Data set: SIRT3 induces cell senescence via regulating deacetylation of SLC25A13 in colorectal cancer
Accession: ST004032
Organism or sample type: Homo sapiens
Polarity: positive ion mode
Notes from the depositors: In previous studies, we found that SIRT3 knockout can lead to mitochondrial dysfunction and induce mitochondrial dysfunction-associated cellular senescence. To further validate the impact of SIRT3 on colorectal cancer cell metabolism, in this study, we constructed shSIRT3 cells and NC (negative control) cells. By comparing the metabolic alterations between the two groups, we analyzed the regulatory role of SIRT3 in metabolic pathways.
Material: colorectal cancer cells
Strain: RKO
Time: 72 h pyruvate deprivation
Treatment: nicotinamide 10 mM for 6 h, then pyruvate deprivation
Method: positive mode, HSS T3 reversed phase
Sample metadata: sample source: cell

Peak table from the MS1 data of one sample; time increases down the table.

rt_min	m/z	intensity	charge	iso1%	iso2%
12.24	174.1269	1.6e6	-	-	-
12.24	270.2776	1.2e6	-	-	-
12.24	702.5024	9.9e5	-	-	-
12.24	532.3375	9.7e5	-	-	-
12.24	280.7710	7.6e5	-	-	-
12.24	342.7779	7.1e5	-	-	-
12.24	109.0759	4.7e5	-	-	-
12.24	688.4876	3.9e5	-	-	-
12.26	175.1222	3.9e6	1	13	-
12.26	526.2884	9.0e5	-	-	-
12.26	592.3345	5.8e5	-	-	-
12.26	346.2659	3.7e5	-	-	-
12.27	538.5167	3.1e6	1	34	-
12.27	341.2417	2.0e6	-	-	-
12.27	242.2465	1.5e6	-	-	-
12.27	296.2568	1.1e6	-	-	-
12.27	303.2303	1.1e6	-	-	-
12.27	401.3394	1.0e6	-	-	-
12.27	352.3191	9.0e5	-	-	-
12.27	336.7779	6.1e5	-	-	-
12.27	813.6132	3.9e5	-	-	-
12.27	76.0396	3.8e5	-	-	-
12.29	228.1947	3.3e6	1	11	-
12.29	244.2259	1.8e6	-	-	-
12.29	244.1894	1.6e6	-	-	-
12.29	267.1706	1.3e6	-	-	-
12.29	192.0832	1.2e6	-	-	-
12.29	271.2253	1.0e6	-	-	-
12.29	534.3527	5.9e5	-	-	-
12.29	297.2410	5.3e5	-	-	-
12.29	198.1844	4.3e5	-	-	-
12.29	98.9842	4.3e5	-	-	-
12.29	162.1100	4.0e5	-	-	-
12.30	125.0899	3.5e6	-	-	-
12.30	385.2676	2.4e6	-	-	-
12.30	226.1790	1.7e6	-	-	-
12.30	162.1269	1.0e6	-	-	-
12.30	138.1020	6.7e5	-	-	-
12.30	733.6082	3.5e5	-	-	-
12.30	860.6110	3.5e5	-	-	-
12.32	88.0759	2.4e6	-	-	-
12.32	588.3645	1.1e6	1	33	-
12.33	334.3086	5.3e6	1	24	-
12.33	235.1680	2.2e6	-	-	-
12.33	136.0210	2.0e6	-	-	-
12.33	300.2881	1.1e6	-	-	-
12.33	172.1687	1.1e6	-	-	-
12.33	345.1831	5.6e5	-	-	-
12.33	198.1268	5.5e5	-	-	-
12.33	281.2461	4.5e5	-	-	-
12.33	295.2254	3.6e5	-	-	-
12.35	255.2305	3.9e6	-	-	-
12.35	214.2154	3.8e6	-	-	-
12.35	282.2776	3.7e6	-	-	-
12.35	372.3451	2.0e6	-	-	-
12.35	546.3526	1.5e6	1	38	-
12.35	237.2200	1.1e6	-	-	-
12.35	536.4253	6.5e5	-	-	-
12.36	206.1893	1.7e6	-	-	-
12.36	284.2932	1.4e6	-	-	-
12.36	612.3470	1.0e6	-	-	-
12.38	476.2723	5.1e6	1	23	-
12.38	752.5123	3.7e6	1	37	-
12.38	757.4665	2.1e6	1	55	-
12.38	313.2718	1.7e6	1	28	-
12.38	907.5725	8.3e5	1	55	-
12.38	816.5830	8.2e5	-	-	-
12.38	554.3192	8.1e5	-	-	-
12.38	302.2132	7.1e5	-	-	-
12.38	124.0911	3.8e5	-	-	-
12.38	140.0270	3.5e5	-	-	-
12.39	708.4851	4.3e6	1	36	-
12.39	713.4405	3.8e6	1	34	-
12.39	436.2798	1.8e6	1	37	-
12.39	96.8408	1.4e6	-	-	-
12.39	729.4142	1.1e6	-	-	-
12.39	283.2809	7.6e5	-	-	-
12.41	664.4592	5.3e6	1	37	-
12.41	669.4149	5.1e6	1	32	-
12.41	298.2725	3.0e6	-	-	-
12.41	450.2953	2.1e6	1	29	-
12.41	685.3888	1.7e6	-	-	-
12.41	320.2544	5.8e5	-	-	-
12.41	933.5875	3.9e5	-	-	-
12.42	625.3886	5.1e6	1	33	-
12.42	258.2414	2.2e6	1	16	-
12.42	328.3192	1.6e6	-	-	-
12.42	641.3627	1.5e6	-	-	-
12.42	445.3103	4.8e5	-	-	-
12.42	415.2969	3.6e5	-	-	-
12.44	581.3627	5.8e6	1	34	-
12.44	150.1270	4.9e6	-	-	-
12.44	339.2874	2.3e6	1	25	-
12.44	502.2880	1.8e6	1	35	-
12.44	597.3363	1.7e6	-	-	-
12.44	370.3295	1.4e6	1	20	-
12.44	413.2638	1.3e6	1	29	-
12.45	488.3556	4.8e6	-	-	-
12.45	449.2848	3.9e6	-	-	-
12.45	444.3294	2.5e6	-	-	-
